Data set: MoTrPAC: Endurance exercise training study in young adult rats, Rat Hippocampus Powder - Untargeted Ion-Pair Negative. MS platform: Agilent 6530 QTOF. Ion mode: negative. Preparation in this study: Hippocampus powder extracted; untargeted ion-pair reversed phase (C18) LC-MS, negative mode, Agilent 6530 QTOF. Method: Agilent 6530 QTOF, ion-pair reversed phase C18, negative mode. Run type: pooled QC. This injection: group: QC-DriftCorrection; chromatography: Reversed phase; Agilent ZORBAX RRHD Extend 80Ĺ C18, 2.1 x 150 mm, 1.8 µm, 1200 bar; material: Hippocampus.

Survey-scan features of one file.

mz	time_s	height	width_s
846.158	557	1.1e4	6
61.989	557	7.6e3	7
824.177	557	7.0e3	6
698.118	558	1.2e4	6
635.122	558	9.0e3	6
837.088	558	8.2e3	5
604.071	560	1.2e5	6
626.053	560	1.1e4	5
599.195	560	8.9e3	6
1179.195	560	7.1e3	7
605.339	560	6.7e3	5
565.048	561	3.1e5	8
587.030	561	2.6e4	8
1170.124	561	2.2e4	6
1192.107	561	1.3e4	5
1153.084	561	1.2e4	7
1131.102	562	3.5e4	5
1194.110	562	2.1e4	7
1172.129	563	5.6e4	6
784.059	563	1.1e4	7
705.999	563	8.0e3	4
801.099	563	6.3e3	6
606.075	564	6.2e5	7
762.077	564	1.6e4	7
803.103	565	3.8e4	7
628.056	566	2.3e4	9
535.037	566	7.3e3	6
825.086	567	1.9e4	8
562.084	570	1.4e4	10
371.071	571	1.1e5	9
568.101	571	5.5e4	6
584.070	571	8.8e3	8
174.041	572	3.5e4	11
787.113	572	1.9e4	6
590.082	572	1.9e4	6
765.131	572	1.4e4	5
393.053	572	1.3e4	8
785.104	572	1.2e4	6
809.094	572	9.1e3	6
1006.125	572	8.5e3	5
781.099	572	6.8e3	7
984.143	572	6.3e3	4
588.075	573	3.7e4	7
686.123	573	6.1e3	7
807.087	573	5.8e3	6
558.065	579	1.9e5	7
1139.118	579	1.5e4	5
1117.135	579	1.4e4	5
580.047	579	1.4e4	7
643.042	579	9.8e3	7
1161.099	579	8.6e3	5
525.020	579	7.1e3	6
665.068	580	1.9e4	7
788.069	580	6.8e3	6
382.101	580	6.5e3	6
1001.089	581	1.6e4	5
1023.071	581	1.0e4	6
442.017	583	2.9e4	7
402.995	583	9.1e3	6
885.041	583	8.4e3	5
907.024	583	6.4e3	5
846.020	584	6.0e3	6
694.128	585	9.6e3	9
742.068	588	5.3e4	7
840.037	588	3.0e4	5
938.004	588	7.6e3	4
959.985	588	6.9e3	5
605.109	588	6.6e3	5
862.018	588	6.5e3	6
507.140	589	6.5e3	8
762.086	590	2.1e4	5
784.067	590	2.1e4	4
96.961	590	9.7e3	8
882.034	590	9.0e3	4
194.928	590	7.2e3	8
686.100	591	1.5e4	5
1124.064	591	1.2e4	4
664.119	592	3.9e5	6
1004.114	592	4.2e4	5
1026.095	592	1.4e4	5
1082.063	592	6.2e3	5
523.991	593	6.9e3	6
678.986	594	7.7e4	5
338.989	594	7.1e4	6
1091.148	594	2.4e4	6
1040.963	594	2.2e4	6
700.967	594	1.9e4	7
685.006	594	6.1e3	5
1018.981	594	5.8e3	5
766.019	595	2.5e5	6
1127.996	595	3.3e4	6
1106.015	595	2.7e4	6
772.039	595	8.6e3	6
426.023	596	2.0e5	7
853.052	596	1.2e5	7
572.081	596	3.7e4	7
1193.048	596	3.2e4	6
788.001	596	2.8e4	8
1149.978	596	8.1e3	7
708.996	596	6.4e3	5
796.029	597	1.3e4	6
448.005	597	1.2e4	8
511.000	597	1.0e4	10
875.034	598	2.2e4	7
660.974	598	9.2e3	5
748.007	599	1.8e4	6
780.033	599	8.6e3	6
640.031	601	8.6e3	7
191.020	602	9.6e3	6
1062.555	608	6.4e3	10
678.984	612	8.9e3	5
404.131	613	6.2e3	6
740.186	615	5.9e3	6
1106.581	616	8.9e3	11
422.088	617	1.2e4	7
146.966	617	8.3e3	9
1150.608	620	1.0e4	8
61.989	620	9.4e3	20
410.043	623	8.4e3	7
615.141	624	9.5e3	5
347.048	624	7.1e3	7
629.156	625	3.4e5	6
607.175	625	2.9e5	5
303.084	625	2.9e5	5
955.228	625	9.1e4	5
982.991	625	8.4e4	7
651.138	625	6.7e4	6
980.016	625	5.9e4	4
285.073	625	5.6e4	6
977.210	625	5.5e4	6
325.065	625	3.2e4	6
999.192	625	1.6e4	6
673.120	625	1.5e4	8
388.061	625	1.2e4	7
645.124	625	1.0e4	6
971.196	625	9.0e3	6
403.009	625	7.6e3	7
993.178	625	7.0e3	6
1021.173	625	6.1e3	6
788.139	629	1.4e4	5
462.067	631	4.0e4	7
687.108	631	9.4e3	7
484.049	632	2.3e4	7
947.122	632	9.0e3	5
925.140	632	8.6e3	5
691.275	633	8.9e4	5
345.134	633	2.5e4	7
713.257	633	1.3e4	5
445.059	633	9.4e3	7
852.171	633	7.9e3	6
408.130	634	3.7e4	7
430.111	634	1.0e4	7
427.137	634	8.7e3	8
61.989	634	8.1e3	10
601.009	638	9.2e3	6
579.027	639	3.1e4	6
686.142	640	1.7e4	7
146.966	640	1.2e4	14
806.132	643	1.1e4	6
784.150	644	3.6e4	6
991.209	644	1.2e4	7
663.114	650	2.1e4	5
320.063	650	1.6e4	6
685.096	650	8.9e3	6
849.039	651	1.2e4	7
871.022	651	6.5e3	7
505.989	652	3.3e4	8
527.970	652	1.1e4	7
652.046	658	6.3e3	7
326.193	673	4.7e4	25
130.944	673	1.1e4	30
1124.085	676	8.3e3	10
1159.101	676	5.9e3	9
1071.174	677	8.0e4	7
1137.120	677	9.8e3	7
1093.155	678	3.4e4	8
1115.137	678	1.6e4	8
124.984	679	3.4e4	24
766.104	682	1.9e5	6
788.085	682	5.5e4	7
895.043	682	1.6e4	7
810.067	682	1.6e4	7
980.016	683	1.9e4	9
873.062	683	1.4e4	6
1064.996	683	8.6e3	6
808.117	689	8.4e3	7
366.265	694	6.4e3	7
212.979	701	8.5e3	6
399.323	713	9.5e3	9
402.298	714	1.1e4	8
356.171	790	6.6e3	6
473.218	808	2.7e4	7
558.328	808	6.7e3	7
59.015	809	7.1e3	9
241.145	811	6.5e3	7
448.174	818	6.7e3	7
277.181	821	8.0e3	6
362.159	821	6.2e3	6
982.992	822	1.5e5	4
980.018	822	8.0e4	4
